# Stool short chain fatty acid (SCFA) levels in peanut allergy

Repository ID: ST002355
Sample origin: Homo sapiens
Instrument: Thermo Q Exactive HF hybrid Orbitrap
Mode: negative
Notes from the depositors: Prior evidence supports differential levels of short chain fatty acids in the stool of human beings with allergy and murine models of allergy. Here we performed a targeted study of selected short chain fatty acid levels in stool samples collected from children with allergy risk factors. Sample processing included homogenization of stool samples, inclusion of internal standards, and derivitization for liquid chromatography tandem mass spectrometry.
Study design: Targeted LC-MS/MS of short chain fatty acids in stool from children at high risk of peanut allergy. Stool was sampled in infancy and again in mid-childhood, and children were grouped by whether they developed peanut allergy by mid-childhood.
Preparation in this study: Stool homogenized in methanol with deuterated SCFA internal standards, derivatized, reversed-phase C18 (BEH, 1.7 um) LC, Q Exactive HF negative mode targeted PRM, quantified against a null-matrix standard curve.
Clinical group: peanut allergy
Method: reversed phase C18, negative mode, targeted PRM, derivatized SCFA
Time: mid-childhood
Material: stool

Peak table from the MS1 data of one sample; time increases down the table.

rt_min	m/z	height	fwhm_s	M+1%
6.51	235.990	8.3e3	11	-
6.51	444.891	6.6e3	5	-
6.52	241.108	8.8e3	54	-
6.52	209.012	6.7e3	10	-
6.52	417.925	7.7e3	6	-
6.52	301.129	7.0e3	9	-
6.53	204.966	6.6e3	10	-
6.53	267.923	6.5e3	5	-
6.53	373.905	7.1e3	18	-
6.53	373.132	6.3e3	6	-
6.54	298.104	8.0e3	2	-
6.54	159.964	7.0e3	10	-
6.55	277.094	1.3e4	3	-
6.55	364.199	1.0e4	2	-
6.55	188.887	6.3e3	5	-
6.55	266.078	1.2e4	4	-
6.55	179.034	1.2e4	4	-
6.55	180.929	1.1e4	13	-
6.56	237.897	8.4e3	22	-
6.56	198.922	7.3e3	9	-
6.56	204.892	7.0e3	10	-
6.56	249.031	6.8e3	7	-
6.56	183.914	7.8e3	13	-
6.56	208.072	7.1e3	3	-
6.57	336.041	7.3e3	2	-
6.57	279.954	7.2e3	25	-
6.57	322.893	6.5e3	8	-
6.57	265.910	9.4e3	10	-
6.57	172.829	6.5e3	6	-
6.57	159.102	6.4e3	4	-
6.57	291.874	6.3e3	3	-
6.58	409.136	2.6e4	3	20
6.59	250.915	6.3e3	5	-
6.59	311.943	6.8e3	2	-
6.60	271.119	1.3e4	29	-
6.60	268.920	6.7e3	3	-
6.60	174.914	1.8e4	7	-
6.60	334.974	1.6e4	3	-
6.60	336.972	1.1e4	3	-
6.60	374.058	8.1e3	2	-
6.60	235.861	8.1e3	9	-
6.60	238.870	7.2e3	7	-
6.60	424.911	6.5e3	3	-
6.60	245.893	6.4e3	3	-
6.61	337.115	2.5e4	3	-
6.61	276.057	1.1e4	3	-
6.61	269.085	8.7e3	26	-
6.61	176.900	7.3e3	10	-
6.61	198.922	7.3e3	9	-
6.61	366.930	6.5e3	15	-
6.61	325.129	7.6e3	15	-
6.62	426.848	7.9e3	18	-
6.62	215.067	6.5e3	7	-
6.63	280.094	3.1e4	3	-
6.63	362.099	2.5e4	3	-
6.63	217.107	7.4e3	6	-
6.63	207.011	7.2e3	3	-
6.63	201.112	7.1e3	28	-
6.63	462.879	7.0e3	12	-
6.63	316.093	2.4e4	3	-
6.63	379.089	1.2e4	2	-
6.63	299.113	1.0e4	46	-
6.63	352.070	7.7e3	3	-
6.63	154.013	6.4e3	3	-
6.64	299.934	7.8e3	3	-
6.64	324.942	7.4e3	33	-
6.64	231.123	6.7e3	5	-
6.65	211.046	1.1e4	3	-
6.65	432.865	7.2e3	4	-
6.65	385.939	7.2e3	20	-
6.66	281.010	7.0e3	3	-
6.66	309.963	1.3e4	3	-
6.66	240.924	8.2e3	16	-
6.66	304.088	8.1e3	2	-
6.66	387.148	7.8e3	18	-
6.66	430.928	7.6e3	23	-
6.66	208.072	7.4e3	2	-
6.66	319.889	6.6e3	9	-
6.67	334.102	9.3e3	2	-
6.67	200.010	7.3e3	2	-
6.67	220.923	7.0e3	6	-
6.67	159.102	7.8e3	8	-
6.67	352.912	7.5e3	8	-
6.67	302.091	2.3e4	3	-
6.67	151.039	6.7e3	11	-
6.68	449.227	9.1e3	2	-
6.68	452.872	6.6e3	5	-
6.69	345.864	7.6e3	11	-
6.69	280.057	1.2e4	3	-
6.69	473.153	9.6e3	2	-
6.69	219.949	6.9e3	19	-
6.69	152.924	6.5e3	3	-
6.70	270.029	9.2e3	2	-
6.70	226.900	6.8e3	5	-
6.70	185.915	6.7e3	9	-
6.70	172.829	6.4e3	4	-
6.70	291.874	6.8e3	3	-
6.71	163.896	3.0e4	63	-
6.71	165.893	1.1e4	43	-
6.71	162.019	9.5e3	16	-
